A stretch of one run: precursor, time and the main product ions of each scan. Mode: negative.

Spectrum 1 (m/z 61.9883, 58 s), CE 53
61.9883 100

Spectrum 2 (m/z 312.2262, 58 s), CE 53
183.0131 100
184.0165 88
79.9577 77
119.0517 72
120.0550 53
312.2273 38
198.0319 10
185.0243 8
133.0674 8
224.1746 7
197.0285 6
91.9913 6
134.0710 5
80.9574 3
223.1722 3
93.0355 3
57.0345 3
170.0193 2
258.7233 2
293.2308 2
299.8398 2
290.8867 2

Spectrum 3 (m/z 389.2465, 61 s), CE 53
79.9578 100
80.9659 23
63.9627 23
91.9933 22
124.0092 9
322.1324 7
345.9145 7
236.9711 7
195.8876 6
70.0889 6

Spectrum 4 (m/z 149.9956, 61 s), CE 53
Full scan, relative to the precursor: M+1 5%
149.9957 100
91.9920 65
106.0059 58
68.9021 14
117.8361 14

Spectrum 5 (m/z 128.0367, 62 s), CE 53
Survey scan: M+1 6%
128.0369 100
95.8157 9
67.8846 9
110.8855 8
79.5432 7
52.1004 7
52.8385 6

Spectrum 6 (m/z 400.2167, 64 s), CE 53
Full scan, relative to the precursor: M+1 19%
79.9577 100
124.0087 44
91.9920 19
392.7268 17
163.9690 17
122.9530 16
60.9317 14
54.9066 13

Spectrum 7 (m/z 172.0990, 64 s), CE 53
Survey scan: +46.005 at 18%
91.9890 100
91.9949 71
76.8205 34
51.1962 27
52.2273 27
56.2493 25

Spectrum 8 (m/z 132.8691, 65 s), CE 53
132.8693 100
81.5961 12
94.3213 12
68.1112 12
85.2247 11
64.6468 10
73.8155 10
76.2473 10
56.8688 10
71.5549 9

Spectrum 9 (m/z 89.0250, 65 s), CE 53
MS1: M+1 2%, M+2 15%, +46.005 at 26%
89.0253 100
85.9862 11
70.7994 10
61.4926 9
62.4451 9
62.3259 9
71.4149 8
51.8303 8
71.8347 8

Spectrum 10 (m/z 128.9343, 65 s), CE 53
84.9437 100
102.5254 11
82.6441 11
58.2598 9
50.0909 8

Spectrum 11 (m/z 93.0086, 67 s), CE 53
63.6041 100
85.3000 93
74.7451 91
50.1072 88

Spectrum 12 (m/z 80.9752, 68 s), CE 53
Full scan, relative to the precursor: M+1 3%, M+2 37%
57.0735 100
69.3773 95
53.8679 94
61.2642 86

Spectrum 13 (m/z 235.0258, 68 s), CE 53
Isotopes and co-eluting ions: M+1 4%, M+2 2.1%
91.9925 100
180.5102 36
63.7824 27
75.8429 27
79.3813 26
55.1791 25
58.4895 23

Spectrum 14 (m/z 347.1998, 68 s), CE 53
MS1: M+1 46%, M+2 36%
91.9897 100
301.2888 55
92.8768 51
150.8067 48

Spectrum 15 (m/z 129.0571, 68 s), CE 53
84.9438 100
91.9935 41
91.9886 38
62.9096 16
54.0150 14

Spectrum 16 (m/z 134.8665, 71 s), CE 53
134.8668 100
99.9271 44
91.9920 15
120.8816 10

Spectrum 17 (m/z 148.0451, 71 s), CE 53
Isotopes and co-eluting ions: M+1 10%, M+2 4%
57.9756 100
90.4520 35
77.7828 35
148.0455 34
73.4158 27
70.5818 27
84.1987 26
59.5667 26
62.3302 25
69.2809 25
60.9105 24

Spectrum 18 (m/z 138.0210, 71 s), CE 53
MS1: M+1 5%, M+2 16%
91.9897 100
138.0217 99
108.0231 59
91.9948 53

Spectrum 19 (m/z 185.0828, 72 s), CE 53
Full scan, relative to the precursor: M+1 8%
91.9908 100
63.3795 59
65.2064 54

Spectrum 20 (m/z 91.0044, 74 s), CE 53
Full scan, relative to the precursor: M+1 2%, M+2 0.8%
69.2715 100
85.6101 95
80.8230 90
69.0893 82

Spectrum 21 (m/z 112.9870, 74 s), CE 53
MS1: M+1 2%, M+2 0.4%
68.9959 100
112.9870 4

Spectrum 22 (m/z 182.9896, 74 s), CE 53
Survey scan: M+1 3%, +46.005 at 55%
68.9959 100
112.9872 31

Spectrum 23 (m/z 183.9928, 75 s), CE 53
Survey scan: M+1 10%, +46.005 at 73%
68.9958 100
69.9992 48
113.9905 22
112.9870 9
91.9918 2

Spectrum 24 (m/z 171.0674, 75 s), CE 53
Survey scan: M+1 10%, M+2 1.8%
91.9932 100
148.5700 99
123.5342 85
132.8986 82
168.4077 78
83.4141 76
70.3047 72
74.6307 69

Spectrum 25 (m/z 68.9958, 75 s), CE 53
59.3237 100

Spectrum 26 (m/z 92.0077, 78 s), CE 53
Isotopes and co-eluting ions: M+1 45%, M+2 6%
67.0160 100
51.4658 91
55.6474 79

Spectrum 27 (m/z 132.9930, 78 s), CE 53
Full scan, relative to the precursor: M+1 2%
68.9958 100
112.9872 16
91.9918 14
72.0745 3

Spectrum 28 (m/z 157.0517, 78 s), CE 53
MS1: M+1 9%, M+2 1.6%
113.0623 100
91.9896 61
117.9442 34
91.9945 33
113.0753 32
157.0520 32
94.0370 29

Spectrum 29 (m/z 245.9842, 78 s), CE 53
61.9883 100
91.9911 3
224.5953 3
98.4555 3
88.2111 2
114.6643 2
100.5914 2
173.4719 2
72.5799 2

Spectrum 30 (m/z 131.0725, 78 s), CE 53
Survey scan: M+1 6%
85.0665 100
131.0727 80
59.0138 47
69.0348 17
91.9910 16

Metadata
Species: Mus musculus
Instrument: Thermo Q Exactive Orbitrap
Study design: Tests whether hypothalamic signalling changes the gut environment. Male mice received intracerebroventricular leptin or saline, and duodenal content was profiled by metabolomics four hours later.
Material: duodenum intestinal content
Time: 4 h after injection
Treatment: vehicle (saline)
This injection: sample source: Intestinal content; chromatography: HILIC; Merck SeQuant ZIC-HILIC (150 x 2.1 mm, 5 µm)
Title: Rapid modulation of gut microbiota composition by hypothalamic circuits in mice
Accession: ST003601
